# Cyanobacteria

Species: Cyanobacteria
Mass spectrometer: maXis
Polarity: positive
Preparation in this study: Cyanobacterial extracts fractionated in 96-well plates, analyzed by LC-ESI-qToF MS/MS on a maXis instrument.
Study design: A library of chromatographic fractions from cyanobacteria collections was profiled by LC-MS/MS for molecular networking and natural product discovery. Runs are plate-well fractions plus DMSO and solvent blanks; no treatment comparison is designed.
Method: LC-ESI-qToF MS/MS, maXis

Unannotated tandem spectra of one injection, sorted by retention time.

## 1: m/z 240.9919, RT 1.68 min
strong (>30%): 162.9716
medium (5-30%): 96.9419 123.0637 136.0271 140.0846 140.9930 148.0301 163.9595 164.0131 164.9674 173.0562 179.0244 180.0565 180.1179 180.9814 183.0602 196.0895 198.9873 204.9276 222.0983 235.0060 239.0841

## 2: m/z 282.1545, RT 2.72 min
strong (>30%): 109.0596 113.0236 125.0573 149.1002 151.0743 156.0924 172.0739 192.0532 192.0836 193.0835 194.0681 198.0708 201.0210 206.0814 225.0188 229.1520 236.0993 238.2219 248.9762 254.1448 264.1357 280.1904

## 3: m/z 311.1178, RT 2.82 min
strong (>30%): 135.0447 197.0525 197.1138 207.0962 209.1160 210.1227 234.0613 234.1119 235.0869 251.0855 267.1182 268.1195 293.1384 294.0991
medium (5-30%): 147.9716 174.0470 195.0932 215.1065 224.0815 255.0069 273.1433 276.0524

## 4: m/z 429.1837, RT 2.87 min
strong (>30%): 120.1316 139.1182 157.0982 159.0677 161.0596 163.0730 167.0299 173.1007 189.0167 193.1244 203.0432 223.1083 232.0843 235.0888 249.1419 267.0526 284.9429 347.6787 360.6725 372.1863 374.1781 427.1554

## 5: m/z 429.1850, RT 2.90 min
strong (>30%): 125.0905 135.0797 155.0663 175.0392 198.1077 214.1173 215.0777 220.0894 233.0215 233.0792 235.1074 240.0622 244.0569 260.1890 281.1793 298.1081 323.1074 350.1367 356.8878 383.2228 394.1078 406.1554

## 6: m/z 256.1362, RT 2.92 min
strong (>30%): 106.0627 132.0798 176.0392 214.1568 215.1595 240.1726
medium (5-30%): 93.0562 116.9893 118.8849 120.0816 129.0505 131.0708 147.1146 159.0905 170.0975 174.8023 179.1065 182.9073 189.1757 193.0444 194.1328 242.1882

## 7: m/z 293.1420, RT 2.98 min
strong (>30%): 82.9061 113.0274 134.9776 141.0617 154.0001 160.0733 165.0600 167.1070 176.1546 178.0219 178.0564 190.0661 199.0497 200.0957 234.0644 259.2262 260.0376 273.1729 276.1318 291.1135 291.1554 291.1871

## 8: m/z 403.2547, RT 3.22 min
strong (>30%): 177.0853 207.0958 283.1491 297.1627 401.2149
medium (5-30%): 62.9042 109.0990 127.1108 137.0948 157.1027 165.0702 178.0925 188.0819 221.1059 226.0762 230.1274 233.1114 289.0125 325.2451 327.1500 329.1876 372.2936

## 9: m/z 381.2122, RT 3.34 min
strong (>30%): 305.1352 379.2092
medium (5-30%): 122.0743 137.0569 165.0164 170.0504 179.1017 189.1270 197.1221 226.9568 269.1022 294.1342 296.1345 301.1416 303.1387 304.1850 319.1474 324.2848 328.1674 334.1947 339.2019 361.1965

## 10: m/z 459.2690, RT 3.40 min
strong (>30%): 381.2000 382.2031
medium (5-30%): 108.9969 166.0896 211.1113 213.1319 214.0161 220.0536 223.1677 230.0077 265.1466 309.0976 319.1442 343.1785 349.2614 372.1171 380.1230 384.2164 389.6861 422.2521 443.1971 445.2318

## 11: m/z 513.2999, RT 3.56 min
strong (>30%): 222.0902 281.1247 437.2147
medium (5-30%): 172.1206 183.0983 204.1480 223.0913 240.1063 244.0579 255.0993 257.0633 260.0602 267.1103 277.0920 282.1201 288.0986 372.1403 392.1459 399.1733 437.2498 469.3033 477.3081

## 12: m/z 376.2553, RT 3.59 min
strong (>30%): 102.0017 137.0878 153.0849 162.9747 163.0001 165.0573 171.1084 178.1599 191.0607 195.1236 243.1398 278.0931 280.2048 319.9907 320.0655 334.1692 341.1953 360.2564 365.0170 370.9236 374.1391 374.2045

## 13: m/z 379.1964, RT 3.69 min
strong (>30%): 318.2413 321.1393 377.2276
medium (5-30%): 81.9826 108.0287 109.1035 201.0939 228.1101 231.0899 235.1622 276.1850 287.0974 288.0594 300.3216 319.2473 322.1776 364.2538 371.1428 373.4202 376.1059 376.8319 377.2749

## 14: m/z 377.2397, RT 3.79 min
strong (>30%): 132.0936 153.0409 177.0859 199.1454 205.1134 221.1536 225.0810 231.0234 234.2322 235.1928 268.1860 287.1155 291.1248 299.1535 301.1394 305.1076 311.1578 352.6812 357.2044 360.3969 361.2477 375.2024

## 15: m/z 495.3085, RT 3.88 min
strong (>30%): 235.0971 253.1089 267.1242 285.1342 303.1492
medium (5-30%): 67.9574 106.0724 119.0804 123.0045 195.9815 222.1495 224.1058 252.1644 254.1191 260.1955 268.1197 281.1060 321.1641 339.1296 367.6696 379.1154 454.2445

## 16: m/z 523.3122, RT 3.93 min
strong (>30%): 251.1586 273.1420
medium (5-30%): 83.9021 161.1276 252.1630 253.1633 271.1229 274.1417 293.1415 295.1865 521.2834
weak (<5%): 149.0582 202.0203 221.1057 269.2000 285.1575 335.2251 387.9979 393.1865 433.1795 482.3273 498.4990

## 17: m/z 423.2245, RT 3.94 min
strong (>30%): 207.1189 267.1225 271.1240 345.1363
medium (5-30%): 120.0877 163.0382 166.0791 185.0937 211.1341 219.1212 237.1406 262.0504 269.1101 302.0238 303.1422 308.8977 336.1549 337.1702 358.1927 375.0789 392.1057 392.1885

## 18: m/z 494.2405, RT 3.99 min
strong (>30%): 165.0902 202.0606 249.1469 273.1360 285.1369 353.6728 416.0753 417.1316 442.1554 458.2538 492.2122
medium (5-30%): 151.0776 181.0387 199.1176 220.0688 246.0980 291.0606 335.2408 350.8784 428.8843 473.0673 478.1677

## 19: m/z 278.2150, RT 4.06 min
strong (>30%): 108.8787 131.0867 166.0566 173.1300 178.8917 179.9716 188.0932 196.0901 215.8403 217.0760 219.0954 229.0934 229.9719 238.0973 239.0794 249.0826 256.1083 257.1063 259.1978 260.0060 266.1082 271.0950

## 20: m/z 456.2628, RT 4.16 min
strong (>30%): 182.0378 200.0455 218.0517 424.2245 426.2255 453.2679 454.2680
medium (5-30%): 136.0716 139.1161 156.0164 189.1669 198.0320 207.1752 352.2255 389.2249 406.2147 407.2214 425.2220 438.2478 439.2551 440.2466 454.1696

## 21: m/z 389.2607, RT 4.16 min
strong (>30%): 149.0926 167.0353 172.0970 174.9102 179.0648 207.0651 208.0286 229.0642 249.1643 255.9682 287.9346 298.1458 309.2031 311.8759 314.2088 345.1378 348.9980 351.2363 351.6729 376.3842 384.8845 387.2597

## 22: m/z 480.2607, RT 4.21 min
strong (>30%): 444.2683
medium (5-30%): 105.0721 121.0933 135.0864 158.9923 255.1786 296.3129 297.1357 329.1454 344.0245 362.6786 388.8456 400.1878 414.2250 424.6835 433.2928 434.0140 442.4808 445.2719 453.1031 477.0530 478.2286

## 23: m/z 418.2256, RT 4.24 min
strong (>30%): 132.0842 140.1436 164.0743 169.0966 183.0253 201.0851 214.1179 215.1473 235.0611 245.0337 246.1285 248.1562 255.0863 271.0780 281.9301 309.1429 370.8701 377.6664 379.1765 401.2634 415.1651 418.2220

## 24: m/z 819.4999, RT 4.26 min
strong (>30%): 421.2336 422.2335
medium (5-30%): 210.1090 232.1378 268.1374 320.3615 357.6812 362.1747 421.1658 423.2345 601.0176 685.7437
weak (<5%): 229.1573 270.0796 329.1610 346.2253 427.1951 433.1811 525.9584 724.8726 733.7849 751.2106

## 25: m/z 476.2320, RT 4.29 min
strong (>30%): 115.9710 137.0252 137.0904 179.1074 218.0302 220.0362 240.8770 273.1405 311.1662 360.0949 362.0086 363.1911 381.2071 383.1526 416.1643 422.2282 424.2265 432.1922 444.2738 447.8570 457.2910 473.2661

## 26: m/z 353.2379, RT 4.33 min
strong (>30%): 351.2119 351.2486 351.3239
medium (5-30%): 98.0585 103.0742 119.0868 127.0684 137.1487 138.9659 179.0621 220.8844 225.0841 236.1309 242.0058 255.1759 267.1194 269.1028 289.0468 296.9441 297.1378 297.1877 332.1283

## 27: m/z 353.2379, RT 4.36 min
strong (>30%): 351.2485
medium (5-30%): 109.0593 165.0730 169.1098 175.1418 213.1291 217.1140 220.1394 231.0898 241.1209 259.2008 265.9609 266.0941 275.1618 290.1237 312.1252 315.0628 319.0804 320.8784 337.2126 350.1997 351.3220

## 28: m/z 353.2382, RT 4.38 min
strong (>30%): 351.2159 351.2468
medium (5-30%): 109.0968 115.9795 131.0866 175.1244 179.1340 192.0831 213.1001 213.1321 217.1287 239.1993 240.9922 291.9166 298.9229 301.1155 309.1469 337.1455 345.1746 349.7939 350.1998 351.1562

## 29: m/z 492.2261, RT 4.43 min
strong (>30%): 69.9389 188.1040 249.0290 251.1505 261.1111 289.9408 343.2101 352.9354 355.1887 365.8130 367.0284 384.2129 386.2052 393.1518 411.2332 413.1405 413.2610 415.0969 422.1973 454.1932 489.2795 490.2578

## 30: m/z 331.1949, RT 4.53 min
strong (>30%): 253.1751
medium (5-30%): 109.0657 197.0138 205.1484 206.1132 209.1929 215.1400 225.1558 246.1351 266.9099 269.1099 271.1802 285.1483 289.1010 292.0257 311.1627 321.6600 324.1996 329.1259 329.1644 329.2039 329.2586
